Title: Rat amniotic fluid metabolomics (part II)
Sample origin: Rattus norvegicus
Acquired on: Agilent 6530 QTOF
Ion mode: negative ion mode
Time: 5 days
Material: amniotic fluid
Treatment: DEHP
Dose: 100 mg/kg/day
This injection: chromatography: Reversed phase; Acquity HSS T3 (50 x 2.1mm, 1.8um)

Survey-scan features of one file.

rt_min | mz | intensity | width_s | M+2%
0.47 | 160.842 | 1.1e4 | 2 | -
0.47 | 162.839 | 1.1e4 | 2 | -
0.49 | 148.950 | 1.2e4 | 3 | 43
0.49 | 322.941 | 9.1e3 | 3 | -
0.49 | 158.979 | 1.2e5 | 3 | 16
0.49 | 272.959 | 1.0e5 | 3 | 31
0.49 | 386.940 | 2.8e4 | 3 | -
0.49 | 262.930 | 1.8e4 | 3 | 66
0.49 | 388.939 | 1.4e4 | 3 | -
0.49 | 387.941 | 1.3e4 | 2 | -
0.49 | 114.989 | 1.1e4 | 4 | 16
0.49 | 500.920 | 7.7e3 | 2 | -
0.49 | 390.928 | 6.3e3 | 3 | -
0.49 | 502.920 | 6.0e3 | 2 | -
0.50 | 340.946 | 1.1e4 | 3 | 37
0.51 | 226.966 | 7.2e4 | 3 | 17
0.51 | 259.078 | 2.0e4 | 2 | 16
0.51 | 408.933 | 1.4e4 | 2 | -
0.51 | 476.921 | 9.6e3 | 2 | -
0.52 | 362.940 | 6.5e4 | 3 | 16
0.52 | 294.953 | 4.4e4 | 3 | 16
0.52 | 327.065 | 2.6e4 | 4 | 16
0.52 | 463.040 | 2.3e4 | 3 | 18
0.52 | 395.053 | 1.6e4 | 4 | 21
0.52 | 531.027 | 1.2e4 | 3 | 19
0.52 | 667.001 | 1.2e4 | 2 | -
0.52 | 599.015 | 1.1e4 | 2 | 16
0.52 | 544.907 | 6.4e3 | 2 | -
0.53 | 430.927 | 2.1e4 | 3 | 19
0.53 | 566.903 | 1.7e4 | 2 | -
0.53 | 498.915 | 1.7e4 | 2 | 19
0.53 | 634.890 | 1.4e4 | 2 | 21
0.53 | 702.877 | 1.0e4 | 2 | -
0.53 | 734.989 | 9.0e3 | 2 | -
0.53 | 770.865 | 7.0e3 | 2 | -
0.53 | 802.977 | 6.7e3 | 2 | -
0.54 | 248.960 | 1.8e5 | 3 | 2
0.54 | 316.948 | 1.6e5 | 2 | -
0.54 | 384.935 | 1.0e5 | 2 | -
0.54 | 452.923 | 9.9e4 | 2 | -
0.54 | 520.910 | 8.7e4 | 2 | -
0.54 | 588.898 | 8.2e4 | 2 | 4
0.54 | 180.972 | 6.5e4 | 3 | -
0.54 | 656.885 | 4.7e4 | 2 | 5
0.54 | 349.060 | 3.8e4 | 3 | -
0.54 | 724.872 | 3.7e4 | 2 | 5
0.54 | 417.048 | 3.3e4 | 3 | -
0.54 | 485.035 | 2.7e4 | 3 | -
0.54 | 688.997 | 2.7e4 | 3 | -
0.54 | 621.009 | 2.7e4 | 3 | -
0.54 | 553.022 | 2.6e4 | 3 | -
0.54 | 756.984 | 2.0e4 | 3 | -
0.54 | 892.959 | 1.2e4 | 2 | -
0.54 | 536.884 | 8.6e3 | 2 | -
0.54 | 604.870 | 8.2e3 | 2 | -
0.54 | 672.860 | 6.6e3 | 2 | -
0.54 | 468.895 | 6.4e3 | 2 | -
0.54 | 112.986 | 3.4e5 | 3 | -
0.54 | 281.072 | 3.6e4 | 4 | -
0.54 | 322.904 | 2.1e4 | 2 | -
0.54 | 186.929 | 1.5e4 | 2 | -
0.54 | 199.069 | 8.0e3 | 3 | -
0.55 | 213.085 | 1.0e5 | 4 | -
0.55 | 102.957 | 6.3e4 | 2 | -
0.55 | 238.931 | 4.8e4 | 2 | -
0.55 | 306.919 | 4.8e4 | 2 | -
0.55 | 374.905 | 2.9e4 | 3 | -
0.55 | 442.893 | 2.1e4 | 2 | -
0.55 | 104.954 | 2.1e4 | 2 | -
0.55 | 510.881 | 1.8e4 | 2 | -
0.55 | 240.929 | 1.7e4 | 3 | -
0.55 | 432.864 | 1.3e4 | 2 | -
0.55 | 376.904 | 9.5e3 | 3 | -
0.55 | 427.166 | 9.0e3 | 4 | -
0.55 | 434.863 | 8.7e3 | 3 | -
0.55 | 407.018 | 6.8e3 | 3 | -
0.55 | 495.153 | 5.2e3 | 3 | 26
0.55 | 352.912 | 5.0e3 | 4 | -
0.56 | 286.861 | 3.0e4 | 3 | -
0.56 | 288.858 | 3.0e4 | 3 | -
0.56 | 296.890 | 2.6e4 | 2 | -
0.56 | 313.185 | 2.2e4 | 2 | -
0.56 | 218.874 | 1.5e4 | 4 | -
0.56 | 356.845 | 1.2e4 | 2 | -
0.56 | 354.849 | 1.1e4 | 2 | -
0.56 | 381.172 | 9.9e3 | 3 | -
0.56 | 290.855 | 9.2e3 | 3 | -
0.56 | 344.820 | 8.5e3 | 3 | -
0.56 | 160.915 | 7.6e3 | 4 | -
0.56 | 472.762 | 7.0e3 | 3 | -
0.56 | 414.804 | 6.8e3 | 3 | -
0.56 | 449.160 | 6.7e3 | 3 | -
0.56 | 482.793 | 6.6e3 | 2 | -
0.56 | 359.178 | 6.3e3 | 2 | -
0.56 | 608.738 | 5.4e3 | 2 | -
0.57 | 145.097 | 4.0e4 | 3 | -
0.57 | 278.830 | 2.7e4 | 4 | -
0.57 | 276.832 | 2.1e4 | 4 | -
0.57 | 220.871 | 1.4e4 | 4 | -
0.57 | 280.826 | 1.3e4 | 4 | -
0.57 | 346.817 | 1.0e4 | 3 | -
0.57 | 336.789 | 8.9e3 | 4 | -
0.57 | 338.785 | 5.5e3 | 4 | -
0.57 | 334.791 | 5.3e3 | 4 | -
0.57 | 578.651 | 5.1e3 | 2 | -
0.58 | 154.062 | 2.4e4 | 4 | -
0.58 | 222.049 | 6.6e3 | 3 | -
0.58 | 172.022 | 5.5e3 | 3 | -
0.59 | 173.104 | 9.6e3 | 3 | -
0.60 | 179.056 | 2.6e5 | 3 | -
0.60 | 298.114 | 1.1e5 | 3 | -
0.60 | 118.051 | 1.0e5 | 3 | -
0.60 | 225.062 | 1.0e5 | 2 | -
0.60 | 89.025 | 4.5e4 | 3 | -
0.60 | 161.045 | 2.4e4 | 3 | -
0.60 | 284.099 | 1.3e4 | 3 | -
0.60 | 203.021 | 1.1e4 | 3 | -
0.60 | 143.035 | 1.1e4 | 3 | -
0.60 | 59.015 | 7.6e3 | 3 | -
0.60 | 71.015 | 6.9e3 | 3 | -
0.60 | 104.036 | 6.6e3 | 3 | -
0.60 | 74.026 | 6.1e3 | 3 | -
0.60 | 96.923 | 5.4e3 | 9 | -
0.62 | 92.929 | 5.4e4 | 9 | -
0.62 | 145.062 | 4.8e4 | 4 | -
0.62 | 94.926 | 3.2e4 | 9 | -
0.62 | 124.007 | 1.3e4 | 5 | -
0.62 | 61.990 | 9.1e3 | 3 | -
0.62 | 209.080 | 8.6e3 | 3 | -
0.62 | 794.421 | 7.1e3 | 3 | -
0.62 | 796.419 | 6.3e3 | 2 | -
0.62 | 792.426 | 5.2e3 | 4 | -
0.63 | 215.034 | 2.1e6 | 3 | 35
0.63 | 195.051 | 5.3e4 | 3 | -
0.63 | 268.801 | 4.5e4 | 6 | -
0.63 | 315.094 | 3.9e4 | 2 | -
0.63 | 270.798 | 2.9e4 | 6 | -
0.63 | 266.804 | 2.9e4 | 6 | -
0.63 | 210.843 | 2.1e4 | 7 | -
0.63 | 326.760 | 1.9e4 | 5 | -
0.63 | 208.846 | 1.8e4 | 6 | -
0.63 | 275.055 | 1.7e4 | 4 | -
0.63 | 260.980 | 1.7e4 | 4 | -
0.63 | 328.757 | 1.5e4 | 6 | -
0.63 | 165.041 | 1.5e4 | 3 | -
0.63 | 219.040 | 1.5e4 | 3 | -
0.63 | 444.675 | 1.2e4 | 3 | -
0.63 | 502.633 | 1.2e4 | 3 | -
0.63 | 258.983 | 1.1e4 | 3 | -
0.63 | 442.677 | 1.1e4 | 3 | -
0.63 | 560.591 | 1.1e4 | 3 | -
0.63 | 386.715 | 1.0e4 | 3 | -
0.63 | 384.718 | 1.0e4 | 4 | -
0.63 | 245.046 | 1.0e4 | 3 | -
0.63 | 375.115 | 1.0e4 | 2 | -
0.63 | 324.763 | 1.0e4 | 6 | -
0.63 | 272.796 | 9.6e3 | 6 | -
0.63 | 562.589 | 9.5e3 | 3 | -
0.63 | 367.106 | 9.4e3 | 2 | -
0.63 | 446.672 | 7.5e3 | 3 | -
0.63 | 558.594 | 7.3e3 | 3 | -
0.63 | 504.630 | 7.1e3 | 4 | -
0.63 | 500.636 | 7.0e3 | 4 | -
0.63 | 330.755 | 6.1e3 | 6 | -
0.63 | 388.713 | 5.7e3 | 7 | -
0.64 | 135.030 | 5.8e5 | 4 | 1
0.64 | 157.036 | 3.0e4 | 3 | -
0.64 | 150.887 | 3.0e4 | 6 | -
0.64 | 152.884 | 2.8e4 | 7 | -
0.64 | 192.994 | 2.2e4 | 3 | -
0.64 | 955.973 | 1.3e4 | 7 | 38
0.64 | 272.055 | 1.3e4 | 3 | -
0.64 | 212.840 | 1.2e4 | 6 | -
0.64 | 154.882 | 9.4e3 | 6 | -
0.64 | 194.989 | 8.1e3 | 2 | -
0.64 | 372.115 | 7.0e3 | 3 | -
0.64 | 250.948 | 6.7e3 | 3 | -
0.64 | 345.104 | 5.0e3 | 3 | -
0.64 | 252.944 | 4.9e3 | 3 | -
0.64 | 356.120 | 4.0e4 | 3 | 5
0.64 | 130.062 | 2.1e4 | 3 | -
0.64 | 162.839 | 1.5e4 | 3 | -
0.64 | 160.842 | 1.4e4 | 3 | -
0.64 | 185.022 | 9.5e3 | 3 | -
0.64 | 293.054 | 9.1e3 | 4 | -
0.64 | 88.041 | 7.5e3 | 3 | -
0.64 | 308.099 | 7.0e3 | 4 | -
0.64 | 164.836 | 5.5e3 | 3 | -
0.64 | 281.956 | 5.2e3 | 2 | -
0.64 | 303.939 | 5.0e3 | 3 | -
0.65 | 256.060 | 1.9e5 | 3 | 33
0.65 | 377.088 | 1.3e4 | 3 | -
0.65 | 369.117 | 5.0e3 | 3 | -
0.66 | 199.038 | 2.2e5 | 3 | 33
0.66 | 133.015 | 1.0e5 | 3 | -
0.66 | 149.046 | 3.9e4 | 3 | -
0.66 | 155.010 | 3.8e4 | 3 | -
0.66 | 119.036 | 3.5e4 | 4 | -
0.66 | 146.047 | 3.2e4 | 2 | -
0.66 | 269.056 | 1.7e4 | 3 | 34
